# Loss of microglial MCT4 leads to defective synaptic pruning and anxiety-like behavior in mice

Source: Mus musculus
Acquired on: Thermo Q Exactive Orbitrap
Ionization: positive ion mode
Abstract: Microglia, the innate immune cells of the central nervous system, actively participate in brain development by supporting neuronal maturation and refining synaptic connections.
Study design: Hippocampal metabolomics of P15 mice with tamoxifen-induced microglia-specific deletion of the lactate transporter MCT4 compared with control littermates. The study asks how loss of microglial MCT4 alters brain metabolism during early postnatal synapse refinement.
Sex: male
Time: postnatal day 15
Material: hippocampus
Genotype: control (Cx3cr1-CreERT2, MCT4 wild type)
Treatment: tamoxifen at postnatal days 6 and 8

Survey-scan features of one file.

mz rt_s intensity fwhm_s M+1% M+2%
230.009 82 3.1e4 6 - -
326.920 82 2.7e4 2 - -
213.979 82 2.5e4 3 - -
91.028 82 7.2e5 5 - -
114.972 82 2.2e5 54 - -
118.943 82 8.6e4 25 - -
154.967 82 6.2e4 50 - -
114.961 82 6.1e4 51 - -
125.096 82 5.8e4 35 - -
183.982 82 4.9e4 9 - -
111.023 82 4.4e4 2 - -
131.970 82 4.2e4 3 - -
82.019 82 4.2e4 6 - -
77.001 82 3.9e4 5 - -
223.523 82 3.4e4 4 - -
146.165 82 3.4e4 2 - -
111.081 82 3.1e4 4 - -
107.950 82 2.9e4 8 - -
157.029 82 2.8e4 3 - -
109.065 83 3.7e4 16 - -
72.009 83 3.4e4 12 - -
187.964 83 3.2e4 8 - -
129.091 83 3.0e4 2 - -
129.959 83 2.9e4 5 - -
87.004 83 5.0e5 29 - -
137.060 84 2.3e4 3 - -
142.978 84 3.5e4 2 - -
112.510 84 3.2e4 3 - -
139.112 84 2.7e4 5 - -
173.985 84 6.6e4 25 - -
181.084 84 4.2e4 7 - -
85.028 84 3.8e4 2 - -
184.961 84 3.6e4 7 - -
136.076 84 3.0e4 3 - -
130.982 84 3.0e4 3 - -
227.128 84 2.9e4 3 - -
211.169 84 2.8e4 5 - -
97.534 85 3.8e4 6 - -
125.003 85 2.9e4 4 - -
113.970 85 2.6e4 3 - -
131.979 85 4.0e4 2 - -
282.905 85 3.7e4 2 - -
143.963 85 3.2e4 6 - -
231.971 85 2.9e4 3 - -
120.966 85 2.8e4 2 - -
111.023 86 5.7e4 4 - -
131.969 86 3.9e4 5 - -
119.037 86 3.3e4 4 - -
100.112 86 3.2e4 3 - -
100.529 86 2.3e4 2 - -
269.284 86 3.6e4 20 - -
230.009 86 3.1e4 3 - -
168.010 86 3.0e4 2 - -
99.512 86 5.8e5 54 - -
79.520 86 1.1e5 21 - -
133.975 86 8.2e4 3 - -
124.040 86 5.4e4 35 - -
201.991 86 4.3e4 13 - -
130.492 86 4.2e4 4 - -
135.946 86 3.6e4 4 - -
72.045 86 3.4e4 3 - -
214.518 86 3.1e4 5 - -
119.026 86 3.0e4 3 - -
98.509 87 1.3e5 5 - -
117.028 87 4.1e4 7 - -
150.996 87 3.0e4 5 - -
100.014 87 5.7e4 30 - -
88.525 87 3.7e4 5 - -
125.961 87 3.7e4 11 - -
106.992 87 3.5e4 7 - -
169.007 87 3.3e4 3 - -
110.009 87 3.0e4 6 - -
90.948 87 2.2e5 26 - -
105.520 87 7.0e4 12 - -
93.015 88 3.7e4 5 - -
100.510 88 2.4e5 53 - -
145.990 88 4.3e4 13 - -
125.038 88 4.3e4 2 - -
125.964 88 3.8e4 2 - -
138.991 88 3.2e4 3 - -
245.945 88 3.0e4 1 - -
98.060 88 2.7e4 5 - -
154.984 89 1.4e5 8 - -
98.961 89 2.7e4 4 - -
130.967 89 2.5e5 44 17 -
110.017 89 1.5e5 4 - -
136.076 89 3.5e4 3 - -
294.000 89 3.4e4 3 - -
195.100 89 3.3e4 6 - -
129.091 89 3.5e4 5 - -
138.055 89 3.2e4 11 - -
100.039 89 2.4e4 3 - -
131.979 90 4.3e4 2 - -
141.964 90 4.2e4 5 - -
199.169 90 2.4e4 2 - -
123.965 90 2.9e4 4 - -
67.510 90 2.7e4 3 - -
154.980 90 5.2e4 4 - -
181.123 90 4.3e4 26 - -
286.855 90 3.8e4 4 - -
181.084 90 3.3e4 7 - -
132.066 90 3.1e4 5 - -
127.112 90 3.0e4 6 - -
69.070 90 2.4e4 3 - -
100.513 91 4.2e4 2 - -
282.905 91 4.4e4 4 - -
111.081 91 2.9e4 5 - -
140.068 91 6.4e4 19 - -
72.937 92 2.6e5 62 - -
248.901 92 8.8e4 23 - -
114.964 92 4.0e5 56 - -
139.963 92 3.9e5 29 - -
200.972 92 2.4e5 52 - -
236.907 92 2.1e5 18 - -
154.984 92 1.8e5 5 - -
155.974 92 1.7e5 30 - -
197.001 92 1.7e5 19 - -
304.893 92 1.7e5 18 - -
108.958 92 1.7e5 24 - -
226.951 92 1.0e5 4 - -
168.919 92 1.0e5 8 - -
289.927 92 9.5e4 9 - -
98.016 92 8.9e4 59 - -
144.957 92 7.0e4 26 - -
143.071 92 6.3e4 53 - -
139.048 92 6.2e4 22 - -
143.082 92 5.6e4 17 - -
110.009 92 5.4e4 6 - -
339.860 92 5.1e4 16 - -
254.949 92 4.7e4 26 - -
142.978 92 4.5e4 13 - -
234.170 92 4.3e4 2 - -
195.138 92 4.2e4 41 - -
325.043 92 4.2e4 12 - -
135.970 92 4.2e4 15 - -
111.055 92 4.1e4 10 - -
232.154 92 4.0e4 5 - -
269.921 92 3.9e4 12 - -
137.096 92 3.7e4 20 - -
97.040 92 3.7e4 8 - -
296.971 92 3.7e4 3 - -
299.913 92 3.7e4 4 - -
165.983 92 3.3e4 6 - -
202.107 92 3.3e4 4 - -
240.032 92 3.3e4 10 - -
98.071 92 3.1e4 5 - -
287.889 92 4.4e5 19 - -
129.979 92 4.3e5 30 - -
163.133 92 4.2e5 70 - -
139.982 92 4.1e5 39 - -
90.977 92 3.7e5 4 - -
170.985 92 3.4e5 29 - -
176.972 92 3.2e5 28 - -
148.977 92 2.9e5 44 - -
209.946 92 2.5e5 16 - -
181.988 92 2.1e5 54 - -
110.016 92 1.8e5 11 - -
236.939 92 1.6e5 31 - -
142.959 92 1.4e5 27 - -
227.983 92 1.2e5 41 - -
162.008 92 9.0e4 18 - -
355.876 92 8.9e4 4 - -
95.086 92 8.5e4 58 - -
101.060 92 8.4e4 59 - -
111.023 92 8.2e4 4 - -
100.932 92 7.3e4 26 - -
135.003 92 7.3e4 6 - -
208.191 92 6.2e4 26 - -
285.893 92 6.0e4 15 - -
204.967 92 5.7e4 28 - -
417.847 92 5.2e4 25 - -
229.975 92 4.7e4 3 - -
327.881 92 3.9e4 3 - -
187.964 92 3.8e4 6 - -
173.079 92 3.7e4 12 - -
143.107 92 3.6e4 18 - -
197.154 92 2.9e4 6 - -
186.956 93 4.9e5 33 - -
193.974 93 1.6e5 10 - -
154.985 93 1.5e5 2 - -
305.900 93 1.2e5 12 - -
125.071 93 1.1e5 22 - -
140.962 93 8.8e4 30 - -
314.850 93 6.1e4 19 - -
119.037 93 5.5e4 3 - -
170.563 93 4.8e4 6 - -
169.998 93 3.8e4 12 - -
211.169 93 3.5e4 3 - -
146.961 93 1.0e5 26 - -
158.036 93 8.2e4 3 - -
140.982 93 2.9e4 3 - -
132.978 93 1.5e5 49 - -
201.991 93 6.3e4 7 - -
173.001 93 5.5e4 23 - -
199.181 93 5.2e4 41 - -
384.115 93 3.9e4 4 - -
100.112 93 3.7e4 4 - -
199.076 93 3.3e4 2 - -
168.010 93 3.2e4 5 - -
158.081 93 3.1e4 2 - -
